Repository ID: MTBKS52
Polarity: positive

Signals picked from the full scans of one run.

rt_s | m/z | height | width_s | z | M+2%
1096 | 101.009 | 2.0e0 | 4 | - | -
1097 | 112.958 | 2.0e1 | 6 | - | -
1097 | 112.523 | 2.0e0 | 6 | - | -
1097 | 133.929 | 2.0e0 | 6 | - | -
1097 | 131.974 | 1.6e1 | 5 | - | -
1097 | 406.796 | 1.2e1 | 4 | - | -
1097 | 100.506 | 1.0e1 | 4 | - | -
1098 | 111.970 | 2.9e1 | 3 | - | -
1098 | 169.982 | 8.8e0 | 3 | - | -
1098 | 244.875 | 1.1e1 | 3 | - | -
1099 | 124.958 | 7.1e0 | 7 | - | -
1100 | 140.996 | 1.4e1 | 7 | - | -
1100 | 195.923 | 6.1e0 | 4 | - | -
1100 | 527.703 | 2.0e0 | 4 | - | -
1100 | 115.973 | 2.1e1 | 4 | - | -
1100 | 434.732 | 3.0e0 | 5 | - | -
1100 | 450.800 | 2.0e0 | 3 | - | -
1101 | 275.889 | 1.3e1 | 5 | - | -
1101 | 151.953 | 1.0e1 | 3 | - | -
1101 | 102.082 | 4.1e0 | 4 | - | -
1102 | 234.941 | 6.1e0 | 3 | - | -
1103 | 241.887 | 2.2e1 | 7 | - | -
1103 | 259.891 | 1.7e1 | 4 | - | -
1103 | 111.019 | 1.4e1 | 4 | - | -
1103 | 201.012 | 7.1e0 | 4 | - | -
1103 | 145.933 | 3.5e1 | 7 | - | -
1103 | 146.977 | 7.0e0 | 5 | - | -
1103 | 195.993 | 4.1e0 | 4 | - | -
1104 | 300.894 | 7.2e0 | 2 | - | -
1104 | 302.839 | 3.0e0 | 6 | - | -
1105 | 408.790 | 2.0e1 | 3 | - | -
1105 | 102.017 | 6.1e0 | 3 | - | -
1105 | 415.760 | 3.0e0 | 6 | - | -
1105 | 263.874 | 2.8e1 | 3 | - | -
1105 | 176.977 | 9.1e0 | 4 | - | -
1105 | 481.708 | 5.1e0 | 2 | - | -
1105 | 437.240 | 3.0e0 | 4 | - | -
1106 | 140.958 | 1.3e1 | 7 | - | -
1106 | 467.799 | 3.0e0 | 3 | - | -
1106 | 185.989 | 1.0e1 | 4 | - | -
1106 | 218.869 | 3.4e0 | 6 | - | -
1107 | 112.962 | 1.9e1 | 6 | - | -
1107 | 525.722 | 4.1e0 | 3 | - | -
1107 | 482.731 | 3.0e0 | 4 | - | -
1108 | 101.968 | 8.1e0 | 5 | - | -
1109 | 139.970 | 3.8e1 | 4 | - | -
1109 | 110.017 | 1.0e1 | 5 | - | -
1109 | 184.973 | 9.1e0 | 3 | - | -
1109 | 100.931 | 6.1e0 | 3 | - | -
1109 | 237.953 | 2.0e0 | 3 | - | -
1109 | 145.934 | 3.3e1 | 5 | - | -
1109 | 408.798 | 2.6e1 | 6 | - | -
1110 | 100.504 | 6.1e0 | 8 | - | -
1110 | 143.838 | 2.0e0 | 6 | - | -
1110 | 149.955 | 1.1e1 | 3 | - | -
1110 | 139.030 | 4.1e0 | 2 | - | -
1110 | 404.801 | 4.1e0 | 4 | - | -
1111 | 159.974 | 3.1e1 | 11 | - | -
1111 | 363.803 | 1.4e1 | 7 | - | -
1112 | 139.968 | 3.6e1 | 7 | - | -
1112 | 107.951 | 1.0e1 | 4 | - | -
1112 | 420.789 | 7.1e0 | 6 | - | -
1112 | 102.094 | 5.1e0 | 4 | - | -
1113 | 135.950 | 2.2e1 | 13 | - | -
1113 | 276.902 | 1.0e1 | 3 | - | -
1113 | 414.759 | 7.1e0 | 5 | - | -
1113 | 129.956 | 6.1e0 | 3 | - | -
1113 | 101.967 | 6.1e0 | 4 | - | -
1114 | 182.981 | 3.1e1 | 13 | - | -
1114 | 114.967 | 2.1e1 | 5 | - | -
1114 | 100.931 | 9.1e0 | 5 | - | -
1114 | 143.073 | 2.0e0 | 5 | - | -
1114 | 130.012 | 2.0e0 | 3 | - | -
1115 | 115.972 | 1.3e1 | 12 | - | -
1115 | 184.967 | 6.1e0 | 5 | - | -
1115 | 137.974 | 7.1e0 | 4 | - | -
1115 | 270.878 | 5.1e0 | 4 | - | -
1116 | 117.940 | 3.1e1 | 13 | - | -
1116 | 241.893 | 1.6e1 | 4 | - | -
1116 | 111.024 | 1.0e1 | 3 | - | -
1116 | 193.929 | 9.3e0 | 3 | - | -
1116 | 154.969 | 1.9e1 | 3 | - | -
1116 | 111.977 | 1.0e1 | 6 | - | -
1116 | 244.872 | 7.1e0 | 5 | - | -
1117 | 262.868 | 1.0e1 | 4 | - | -
1117 | 242.891 | 5.6e0 | 3 | - | -
1117 | 114.972 | 2.0e1 | 4 | - | -
1117 | 143.073 | 2.0e0 | 5 | - | -
1118 | 107.953 | 1.5e1 | 17 | - | -
1118 | 161.000 | 3.0e0 | 6 | - | -
1118 | 111.971 | 1.4e1 | 3 | - | -
1118 | 278.907 | 4.1e0 | 3 | - | -
1119 | 117.936 | 2.7e1 | 7 | - | -
1119 | 140.996 | 1.2e1 | 4 | - | -
1120 | 139.969 | 3.5e1 | 4 | - | -
1120 | 103.957 | 4.1e0 | 7 | - | -
1120 | 107.956 | 1.8e1 | 4 | - | -
1120 | 130.007 | 3.0e0 | 5 | - | -
1121 | 142.964 | 3.6e1 | 15 | - | -
1121 | 276.901 | 5.6e0 | 7 | - | -
